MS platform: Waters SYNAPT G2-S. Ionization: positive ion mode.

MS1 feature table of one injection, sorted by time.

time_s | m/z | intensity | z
269 | 147.085 | 3.5e3 | -
269 | 460.012 | 3.5e3 | 1
269 | 400.999 | 3.5e3 | -
269 | 231.087 | 3.0e3 | -
269 | 172.938 | 2.6e3 | -
269 | 118.039 | 2.6e3 | -
269 | 105.047 | 2.5e3 | -
269 | 291.093 | 2.5e3 | -
269 | 165.092 | 2.4e3 | -
269 | 219.090 | 2.4e3 | -
269 | 175.074 | 2.1e3 | -
269 | 140.987 | 1.9e3 | -
269 | 249.095 | 1.9e3 | -
269 | 133.072 | 1.6e3 | -
269 | 163.076 | 1.6e3 | -
269 | 114.042 | 1.6e3 | -
269 | 177.089 | 1.6e3 | -
269 | 295.123 | 1.5e3 | -
269 | 145.070 | 1.4e3 | -
269 | 251.071 | 1.3e3 | -
269 | 279.032 | 1.2e3 | -
269 | 128.034 | 1.1e3 | -
269 | 488.141 | 1.1e3 | -
274 | 391.047 | 1.1e4 | 1
274 | 431.027 | 6.4e3 | -
274 | 403.001 | 4.7e3 | -
274 | 404.996 | 1.8e3 | -
274 | 119.060 | 1.4e3 | -
274 | 413.175 | 1.1e3 | -
274 | 457.104 | 1.1e3 | -
278 | 330.155 | 1.5e5 | 1
278 | 479.013 | 4.1e3 | -
278 | 229.091 | 3.9e3 | -
278 | 235.081 | 1.7e3 | -
283 | 453.111 | 4.3e3 | 1
283 | 137.958 | 3.9e3 | -
283 | 411.074 | 2.7e3 | -
283 | 411.108 | 2.7e3 | -
283 | 195.870 | 1.8e3 | -
283 | 118.061 | 1.8e3 | -
283 | 144.961 | 1.7e3 | -
283 | 139.958 | 1.4e3 | -
283 | 245.025 | 1.3e3 | -
283 | 165.055 | 1.3e3 | -
283 | 451.094 | 1.3e3 | -
283 | 303.104 | 1.3e3 | -
291 | 452.092 | 1.6e4 | -
291 | 385.063 | 8.7e3 | -
291 | 251.109 | 4.7e3 | -
291 | 190.892 | 1.4e3 | -
291 | 209.894 | 1.3e3 | -
294 | 113.939 | 3.6e3 | -
294 | 159.922 | 2.4e3 | -
294 | 461.005 | 2.3e3 | -
294 | 198.978 | 1.7e3 | -
294 | 332.990 | 1.5e3 | -
294 | 115.940 | 1.3e3 | -
298 | 409.092 | 1.6e3 | -
306 | 181.063 | 2.2e3 | -
323 | 126.971 | 1.7e3 | -
323 | 190.933 | 1.3e3 | -
323 | 245.078 | 1.3e3 | -
326 | 217.083 | 3.2e3 | -
326 | 163.075 | 2.9e3 | -
326 | 431.187 | 2.2e3 | -
326 | 114.066 | 1.4e3 | -
326 | 115.054 | 1.3e3 | -
326 | 209.939 | 1.2e3 | -
331 | 286.201 | 5.8e4 | 1
331 | 308.186 | 1.7e4 | -
331 | 407.166 | 4.6e3 | 1
331 | 137.988 | 3.7e3 | -
331 | 249.111 | 2.9e3 | -
331 | 159.957 | 2.5e3 | -
331 | 227.127 | 2.3e3 | -
331 | 473.199 | 1.9e3 | -
334 | 371.167 | 1.9e4 | -
334 | 328.211 | 1.8e4 | 1
334 | 247.096 | 1.4e4 | -
334 | 144.102 | 2.5e3 | -
334 | 180.102 | 2.4e3 | -
334 | 305.185 | 2.0e3 | -
334 | 195.912 | 1.9e3 | -
334 | 145.065 | 1.9e3 | -
334 | 333.062 | 1.6e3 | -
334 | 115.965 | 1.6e3 | -
334 | 409.146 | 1.4e3 | -
339 | 310.201 | 1.1e5 | 1
339 | 452.191 | 1.2e4 | -
339 | 295.153 | 2.6e3 | -
339 | 345.188 | 1.7e3 | -
339 | 277.143 | 1.5e3 | -
343 | 451.192 | 1.9e3 | -
343 | 118.086 | 1.6e3 | -
343 | 125.096 | 1.3e3 | -
343 | 393.225 | 1.2e3 | -
348 | 454.207 | 6.4e4 | -
348 | 298.201 | 1.1e4 | -
348 | 237.185 | 6.4e3 | -
348 | 267.121 | 6.4e3 | -
348 | 411.161 | 3.9e3 | 1
348 | 409.181 | 3.6e3 | -
348 | 372.238 | 2.0e3 | -
348 | 135.117 | 1.9e3 | -
348 | 233.152 | 1.6e3 | -
348 | 207.101 | 1.5e3 | -
348 | 193.121 | 1.3e3 | -
348 | 279.157 | 1.2e3 | -
348 | 201.164 | 1.1e3 | -
348 | 119.086 | 1.1e3 | -
351 | 152.062 | 8.8e3 | 1
351 | 453.208 | 5.5e3 | -
351 | 163.055 | 2.8e3 | -
351 | 455.186 | 2.7e3 | -
351 | 139.988 | 1.7e3 | -
351 | 235.131 | 1.2e3 | -
359 | 455.064 | 6.9e3 | -
359 | 203.108 | 1.3e3 | -
368 | 253.095 | 3.3e3 | -
371 | 453.029 | 5.8e3 | -
371 | 233.061 | 2.2e3 | -
371 | 203.099 | 1.6e3 | -
371 | 353.053 | 1.4e3 | -
371 | 148.054 | 1.4e3 | -
371 | 469.017 | 1.4e3 | -
376 | 310.078 | 6.4e5 | 1
376 | 410.998 | 3.1e4 | 1
376 | 251.028 | 1.3e4 | -
376 | 297.049 | 4.8e3 | -
376 | 121.053 | 4.6e3 | -
376 | 159.054 | 2.4e3 | -
376 | 177.057 | 2.3e3 | -
376 | 113.919 | 2.2e3 | -
376 | 135.063 | 2.1e3 | -
376 | 437.004 | 1.9e3 | -
376 | 139.933 | 1.8e3 | -
376 | 131.034 | 1.8e3 | -
376 | 137.933 | 1.8e3 | -
376 | 221.066 | 1.8e3 | -
376 | 145.044 | 1.7e3 | -
376 | 133.048 | 1.7e3 | -
376 | 180.031 | 1.5e3 | -
376 | 114.021 | 1.4e3 | -
376 | 203.062 | 1.1e3 | -
380 | 288.045 | 4.0e4 | 1
380 | 229.050 | 7.0e3 | -
380 | 395.081 | 4.1e3 | -
380 | 310.957 | 4.0e3 | -
380 | 435.025 | 3.7e3 | -
380 | 149.037 | 3.2e3 | -
380 | 295.033 | 2.4e3 | -
380 | 451.014 | 2.4e3 | -
380 | 530.991 | 2.3e3 | -
380 | 172.907 | 2.2e3 | -
380 | 118.040 | 1.9e3 | -
380 | 237.054 | 1.6e3 | -
380 | 437.041 | 1.5e3 | -
380 | 107.043 | 1.2e3 | -
383 | 166.010 | 6.8e4 | -
383 | 393.067 | 1.1e3 | -
388 | 483.028 | 1.3e3 | -
405 | 354.134 | 5.7e3 | -
409 | 435.197 | 7.8e3 | 1
409 | 439.192 | 4.6e3 | -
409 | 152.062 | 2.6e3 | -
409 | 384.273 | 2.5e3 | -
409 | 353.193 | 2.4e3 | -
409 | 253.141 | 2.0e3 | -
409 | 265.178 | 1.9e3 | -
409 | 165.091 | 1.8e3 | -
409 | 319.189 | 1.7e3 | -
409 | 393.223 | 1.6e3 | -
409 | 203.143 | 1.5e3 | -
409 | 114.066 | 1.5e3 | -
409 | 133.101 | 1.4e3 | -
409 | 201.164 | 1.4e3 | -
409 | 119.086 | 1.3e3 | -
409 | 279.093 | 1.3e3 | -
409 | 291.156 | 1.2e3 | -
409 | 172.976 | 1.1e3 | -
412 | 485.234 | 1.4e4 | -
412 | 441.209 | 8.4e3 | 1
412 | 391.207 | 4.5e3 | -
412 | 300.159 | 3.2e3 | -
412 | 161.133 | 2.8e3 | -
412 | 349.198 | 2.3e3 | -
412 | 323.184 | 2.2e3 | -
412 | 263.162 | 1.8e3 | -
412 | 409.220 | 1.8e3 | -
412 | 137.132 | 1.7e3 | -
412 | 309.166 | 1.6e3 | -
412 | 413.178 | 1.6e3 | -
412 | 237.147 | 1.5e3 | -
412 | 309.204 | 1.5e3 | -
412 | 189.164 | 1.4e3 | -
412 | 439.228 | 1.4e3 | -
412 | 144.992 | 1.3e3 | -
412 | 377.229 | 1.2e3 | -
417 | 251.127 | 7.1e3 | -
417 | 233.190 | 5.6e3 | -
